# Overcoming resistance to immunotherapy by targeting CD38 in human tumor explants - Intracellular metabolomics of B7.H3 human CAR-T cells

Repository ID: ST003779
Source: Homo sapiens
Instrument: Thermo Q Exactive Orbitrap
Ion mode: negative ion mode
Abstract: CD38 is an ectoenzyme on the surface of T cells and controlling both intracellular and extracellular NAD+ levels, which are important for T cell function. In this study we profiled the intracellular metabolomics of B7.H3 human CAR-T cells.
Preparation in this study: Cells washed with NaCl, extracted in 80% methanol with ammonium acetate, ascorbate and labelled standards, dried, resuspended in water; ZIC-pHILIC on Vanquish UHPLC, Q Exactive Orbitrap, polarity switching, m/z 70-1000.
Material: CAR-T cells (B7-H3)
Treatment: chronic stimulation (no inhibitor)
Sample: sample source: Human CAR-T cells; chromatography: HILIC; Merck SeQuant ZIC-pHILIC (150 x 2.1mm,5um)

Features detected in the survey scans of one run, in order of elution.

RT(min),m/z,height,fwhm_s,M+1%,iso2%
18.51,80.012,1.2e6,8,-,-
18.51,206.949,7.6e5,5,-,-
18.51,400.867,7.0e5,5,-,-
18.51,96.988,3.6e5,5,-,-
18.51,440.859,2.2e5,6,-,-
18.51,628.771,1.8e5,6,-,-
18.51,363.859,1.7e5,6,-,-
18.51,83.025,1.6e5,5,-,-
18.55,94.993,7.1e5,32,-,-
18.63,80.012,1.3e6,5,-,-
18.63,312.914,6.2e5,5,-,-
18.63,96.988,5.8e5,5,-,-
18.63,408.854,4.8e5,6,-,-
18.63,96.977,3.9e5,13,-,-
18.63,355.872,3.9e5,7,-,-
18.63,506.831,3.5e5,6,-,-
18.63,375.868,3.0e5,5,-,-
18.63,272.921,2.9e5,5,-,-
18.63,628.771,2.3e5,5,-,-
18.63,83.025,2.2e5,5,-,-
18.73,94.993,7.5e5,8,-,-
18.73,95.980,6.1e5,30,-,-
18.75,440.860,8.4e5,5,-,-
18.75,347.885,5.9e5,5,-,-
18.75,367.882,5.5e5,5,-,-
18.75,612.798,5.2e5,7,-,-
18.75,506.831,4.5e5,5,-,-
18.75,408.854,4.0e5,5,-,-
18.75,546.823,3.5e5,5,-,-
18.75,375.869,2.8e5,5,-,-
18.75,628.771,2.6e5,5,-,-
18.75,355.872,2.6e5,6,-,-
18.75,522.805,2.5e5,12,-,-
18.75,202.952,2.0e5,6,-,-
18.75,562.799,1.7e5,5,-,-
18.86,94.993,7.8e5,19,-,-
18.90,96.977,5.4e5,17,-,-
18.90,96.970,5.2e5,10,-,-
18.90,138.987,2.6e5,6,-,-
18.90,98.967,2.0e5,5,-,-
18.90,83.025,1.7e5,5,-,-
18.90,367.881,1.7e5,5,-,-
19.04,83.025,2.7e5,5,-,-
19.10,96.977,3.8e5,16,-,-
19.24,83.025,1.6e5,5,-,-
19.32,400.868,8.3e5,5,-,-
19.32,96.977,3.9e5,6,-,-
19.32,440.860,3.5e5,5,-,-
19.32,347.885,2.2e5,6,-,-
19.32,506.831,1.8e5,5,-,-
19.42,96.977,3.9e5,6,-,-
19.62,116.928,3.6e5,32,-,-
19.64,96.977,4.2e5,28,-,-
19.76,94.993,9.9e5,13,-,-
